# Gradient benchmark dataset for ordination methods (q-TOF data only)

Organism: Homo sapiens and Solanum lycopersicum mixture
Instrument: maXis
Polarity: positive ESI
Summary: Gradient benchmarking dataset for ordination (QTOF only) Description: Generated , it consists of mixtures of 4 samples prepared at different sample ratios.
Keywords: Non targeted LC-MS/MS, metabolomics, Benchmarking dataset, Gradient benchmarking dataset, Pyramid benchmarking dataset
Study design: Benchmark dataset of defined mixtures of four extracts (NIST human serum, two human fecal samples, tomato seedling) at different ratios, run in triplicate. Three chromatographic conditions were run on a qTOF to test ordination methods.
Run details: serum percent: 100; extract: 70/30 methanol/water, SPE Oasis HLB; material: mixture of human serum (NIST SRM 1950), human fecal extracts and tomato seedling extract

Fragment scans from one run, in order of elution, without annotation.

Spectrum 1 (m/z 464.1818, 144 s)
112.0739; 64
137.0592; 145
143.0472; 42
171.0423; 42
175.0734; 73
203.0700; 999
204.0733; 115
288.1580; 844
289.1608; 171

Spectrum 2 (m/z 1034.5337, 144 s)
84.0443; 449
124.1186; 549
165.0914; 427
217.0533; 433
295.1021; 500
397.1803; 433
416.3546; 999

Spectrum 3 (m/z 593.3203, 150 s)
343.1647; 711
344.1714; 999
345.1767; 131
346.1799; 50
466.2372; 47
468.2462; 151
469.2556; 124
470.2654; 43
593.3283; 118

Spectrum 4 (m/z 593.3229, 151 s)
343.1652; 999
344.1714; 637
345.1751; 126
466.2299; 44
468.2491; 80
469.2548; 62
470.2617; 41
591.3165; 61
593.3283; 105

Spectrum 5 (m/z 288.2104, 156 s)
85.0269; 999
129.0764; 72
144.1002; 157
229.1452; 179

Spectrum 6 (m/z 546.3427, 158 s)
110.0697; 239
156.0765; 999
157.0780; 92
319.2387; 59
337.2524; 190
338.2603; 43
446.3181; 62
492.3221; 527
493.3291; 185
510.3340; 627
511.3364; 234
528.3433; 477
529.3430; 161

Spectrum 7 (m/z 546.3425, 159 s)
110.0702; 279
156.0764; 999
157.0801; 69
319.2428; 63
337.2536; 152
446.3164; 49
492.3239; 391
493.3268; 123
510.3338; 390
511.3373; 130
528.3458; 282
529.3483; 101

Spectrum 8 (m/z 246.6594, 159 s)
91.0513; 102
94.0490; 99
105.0681; 93
109.0637; 82
110.0698; 999
128.0600; 88
129.0683; 248
131.0865; 321
133.0984; 77
141.0691; 80
142.0772; 96
143.0853; 164
145.1025; 185
155.0808; 140
156.0756; 205
157.1018; 124
158.1064; 96
171.1167; 186
181.1005; 93
183.1145; 110
185.1355; 222
197.1325; 109
198.1382; 114
199.1462; 132
212.1477; 77
213.1679; 89
227.1803; 114
239.1759; 258

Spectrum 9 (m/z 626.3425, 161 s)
478.9956; 67
540.0101; 48
541.0126; 138
542.0101; 44
559.0213; 48
622.0289; 45
623.0370; 999
624.0383; 297

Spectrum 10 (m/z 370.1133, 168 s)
194.0813; 80
195.0913; 94
209.0795; 65
210.0375; 999
211.0372; 175
219.0863; 88
221.1065; 721
222.1059; 96
227.0653; 269
229.9211; 139
233.0349; 141
239.0666; 103
240.0749; 73
243.9366; 90
247.1229; 128
247.9331; 149
253.0774; 172
254.0620; 209
255.0582; 71
265.0823; 69
269.9422; 73
271.9372; 106
279.0887; 99
294.1130; 79
313.9537; 86
322.1550; 211
329.9660; 65
331.9518; 156

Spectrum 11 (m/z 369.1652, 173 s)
105.0677; 219
128.0603; 84
131.0848; 419
133.0982; 204
142.0763; 135
143.0838; 116
145.0969; 184
157.1019; 211
158.1032; 158
159.1138; 376
169.1009; 110
171.1151; 260
173.1333; 88
183.1158; 126
184.1242; 110
186.1391; 70
187.1451; 72
197.1314; 586
198.1360; 86
211.1502; 166
213.1660; 999
214.1682; 191
253.1935; 782
254.2038; 90
271.2094; 82
271.9336; 77
272.9441; 72
339.2165; 70

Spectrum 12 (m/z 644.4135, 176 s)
110.0693; 296
156.0766; 999
208.1443; 111
227.1486; 50
253.2050; 53
254.1500; 553
255.1448; 61
319.2375; 91
321.2125; 67
337.2535; 123
338.2656; 46
415.3207; 50
446.3066; 44
492.3222; 406
493.3260; 102
510.3313; 186
511.3325; 111
518.0084; 67
528.3474; 108
546.3436; 72
547.3552; 86
602.0136; 141
608.4086; 202
609.4147; 54
626.3072; 58
626.4155; 605
627.4106; 286
628.4236; 128

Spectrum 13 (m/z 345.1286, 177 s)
165.0693; 224
166.0759; 553
167.0802; 80
201.0457; 999
202.0484; 117
203.0439; 281

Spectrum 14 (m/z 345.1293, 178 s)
165.0685; 274
166.0764; 684
167.0800; 83
193.0758; 47
201.0457; 999
202.0497; 155
203.0428; 218

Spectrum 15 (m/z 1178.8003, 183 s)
101.0666; 72
110.0691; 92
120.0778; 214
129.1016; 226
136.0773; 95
138.0530; 158
144.0656; 146
161.0935; 102
167.0361; 219
168.0388; 76
168.0670; 168
179.0336; 80
186.0754; 443
189.0850; 127
191.1193; 85
197.0443; 194
201.0822; 83
204.0866; 449
205.0861; 122
217.0828; 327
231.1192; 71
242.1513; 80
249.1148; 73
256.0865; 103
274.0912; 999
284.1235; 115
288.1136; 84
292.1026; 346

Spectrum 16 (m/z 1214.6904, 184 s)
120.0792; 145
121.0848; 43
126.0550; 91
129.1025; 106
138.0539; 111
144.0650; 92
167.0347; 90
168.0584; 56
173.0920; 43
178.0491; 69
186.0755; 236
189.0867; 109
197.0432; 84
200.1047; 52
204.0837; 426
214.0702; 77
215.0535; 109
217.0802; 133
256.0822; 105
274.0906; 999
275.0940; 146
284.1191; 45
288.1206; 113
292.1044; 345
366.1363; 100
495.1831; 53
603.2169; 55
1097.5798; 44

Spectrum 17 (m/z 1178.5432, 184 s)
121.0262; 63
126.0544; 122
129.1001; 90
138.0523; 175
144.0647; 267
161.0905; 74
167.0332; 145
179.0335; 56
184.0609; 50
186.0762; 437
187.0765; 66
189.0855; 247
189.1223; 55
197.0443; 92
201.0895; 58
204.0860; 546
205.0895; 78
217.0823; 321
256.0805; 100
274.0925; 999
275.0963; 127
288.1184; 95
292.1022; 315
293.1031; 55
366.1349; 82
585.2175; 49
1097.5824; 57
1098.5934; 66

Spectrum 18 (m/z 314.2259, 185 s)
84.0805; 46
85.0271; 999
97.0645; 41
135.1162; 40
144.1017; 238
153.1266; 60
255.1570; 63

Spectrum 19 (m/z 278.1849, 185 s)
91.0528; 179
105.0676; 267
115.0529; 118
117.0688; 371
118.0732; 44
129.0691; 119
141.0677; 85
155.0847; 324
178.0774; 299
179.0846; 371
180.0880; 56
190.0777; 50
191.0853; 999
192.0907; 217
193.0998; 206
203.0854; 321
204.0923; 350
205.1004; 552
206.1045; 90
217.1011; 121
218.1088; 629
219.1111; 117
231.1169; 66
233.1325; 638
234.1358; 108

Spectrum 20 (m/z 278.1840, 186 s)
91.0521; 179
103.0530; 42
105.0680; 359
115.0524; 118
117.0681; 499
118.0721; 51
128.0617; 40
129.0685; 158
141.0682; 81
153.0691; 53
155.0847; 292
178.0769; 314
179.0837; 339
190.0771; 75
191.0846; 999
192.0899; 272
193.0987; 165
202.0743; 41
203.0850; 371
204.0920; 378
205.0997; 561
206.1038; 96
207.1143; 41
217.0997; 150
218.1079; 698
219.1115; 132
233.1316; 551
234.1350; 107

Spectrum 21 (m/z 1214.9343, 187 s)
120.0805; 46
121.0272; 42
126.0530; 133
129.1003; 62
138.0519; 62
144.0643; 129
161.0912; 52
167.0327; 167
168.0647; 57
179.0325; 65
184.0592; 50
186.0771; 240
189.0871; 68
197.0449; 126
204.0855; 269
214.0708; 78
215.0552; 59
217.0822; 188
256.0804; 103
274.0922; 999
275.0970; 121
276.0952; 47
288.1171; 70
292.1024; 321
366.1375; 52
495.1793; 43

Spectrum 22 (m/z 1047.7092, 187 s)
126.0536; 191
127.0575; 56
129.1022; 52
138.0545; 165
144.0651; 185
161.0899; 158
167.0338; 87
168.0692; 81
171.0749; 63
179.0355; 71
186.0754; 420
187.0779; 68
189.0851; 218
197.0448; 158
201.0877; 86
201.1243; 58
204.0863; 506
214.0706; 72
215.0548; 63
217.0819; 374
256.0845; 106
274.0915; 999
275.0958; 121
288.1202; 167
292.1027; 270
316.1137; 89
366.1406; 62
603.2228; 57

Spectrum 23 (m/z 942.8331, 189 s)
126.0540; 213
129.0995; 118
138.0526; 159
144.0638; 182
159.0880; 136
161.0932; 202
167.0343; 157
168.0660; 136
171.0750; 89
186.0754; 527
187.0797; 74
189.0856; 331
196.0602; 83
197.0445; 201
201.0847; 76
201.1241; 72
204.0863; 407
207.1103; 115
217.0818; 498
218.0823; 100
232.0825; 102
256.0831; 144
274.0931; 999
275.0934; 109
288.1204; 215
292.1031; 257
316.1128; 76
532.1871; 73

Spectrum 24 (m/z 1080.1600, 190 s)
120.0800; 49
121.0278; 63
126.0540; 105
129.1020; 59
138.0553; 151
144.0642; 85
161.0891; 85
167.0323; 216
168.0627; 43
179.0316; 69
186.0757; 286
189.0871; 235
196.0580; 54
197.0438; 150
204.0863; 250
214.0713; 58
215.0558; 64
217.0819; 248
232.0815; 46
256.0825; 79
274.0912; 999
275.0970; 147
288.1161; 104
292.1015; 289
316.1172; 66
366.1415; 56
532.1851; 50
603.2316; 49

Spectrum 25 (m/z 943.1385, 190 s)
120.0782; 123
126.0535; 203
129.1010; 162
138.0516; 188
144.0642; 419
154.0471; 175
159.0903; 160
161.0938; 261
167.0317; 186
168.0655; 134
173.1270; 173
186.0751; 527
187.0772; 135
189.0858; 631
197.0458; 390
201.0877; 117
201.1251; 121
204.0881; 479
214.0697; 180
215.0529; 117
217.0813; 598
232.0802; 137
256.0852; 158
274.0918; 999
275.0948; 181
288.1180; 251
292.1013; 347
316.1136; 143

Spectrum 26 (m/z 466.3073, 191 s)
143.0848; 101
145.1012; 106
157.1003; 146
158.0800; 191
159.1147; 159
169.1022; 123
171.1167; 160
183.1145; 97
185.1317; 122
199.1458; 353
209.1317; 397
211.1467; 211
212.1525; 111
213.1624; 282
223.1489; 127
225.1623; 104
227.1418; 447
227.1771; 125
229.1602; 114
241.1929; 155
293.2251; 108
295.2429; 132
319.2420; 564
320.2426; 121
337.2527; 999
338.2553; 328
412.2846; 971
413.2865; 238

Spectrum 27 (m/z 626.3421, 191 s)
321.2551; 80
339.2669; 151
414.2993; 426
415.3007; 91
540.0087; 45
541.0077; 121
542.0084; 45
622.0280; 53
623.0318; 999
624.0330; 308

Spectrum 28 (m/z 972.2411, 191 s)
121.0274; 173
126.0528; 220
129.1023; 171
138.0541; 150
144.0643; 242
159.0884; 89
161.0910; 175
167.0328; 182
186.0742; 246
189.0858; 483
196.0582; 67
197.0441; 287
201.0875; 93
201.1217; 106
204.0877; 366
217.0825; 477
232.0823; 84
238.0701; 69
245.0744; 71
256.0842; 132
258.1006; 109
274.0930; 999
275.0984; 123
288.1177; 206
292.1022; 429
316.1117; 96
504.2746; 78
510.2763; 66

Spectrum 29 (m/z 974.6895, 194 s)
120.0801; 113
126.0529; 122
129.1010; 107
138.0520; 296
144.0651; 119
159.0899; 125
161.0886; 109
167.0288; 117
171.0789; 110
173.1287; 111
179.0306; 124
186.0745; 202
189.0865; 353
196.0619; 123
197.0447; 153
201.1208; 97
204.0856; 375
207.1173; 104
214.0674; 110
217.0807; 759
256.0876; 239
258.1046; 94
274.0919; 999
275.0956; 132
288.1162; 127
292.1013; 378
316.1114; 224
385.1400; 103

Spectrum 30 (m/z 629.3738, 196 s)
95.0867; 52
115.0731; 55
135.1125; 73
141.0159; 119
145.0976; 82
159.1169; 138
173.1267; 53
189.1710; 63
215.1716; 79
225.1578; 62
241.1976; 70
253.1961; 154
255.2170; 92
256.2149; 55
274.2125; 62
283.2403; 55
291.2247; 62
327.2619; 63
363.3032; 213
364.3081; 54
381.3147; 777
382.3187; 342
399.3257; 999
400.3268; 217
417.3348; 224
418.3383; 117
435.3382; 48
575.3452; 79
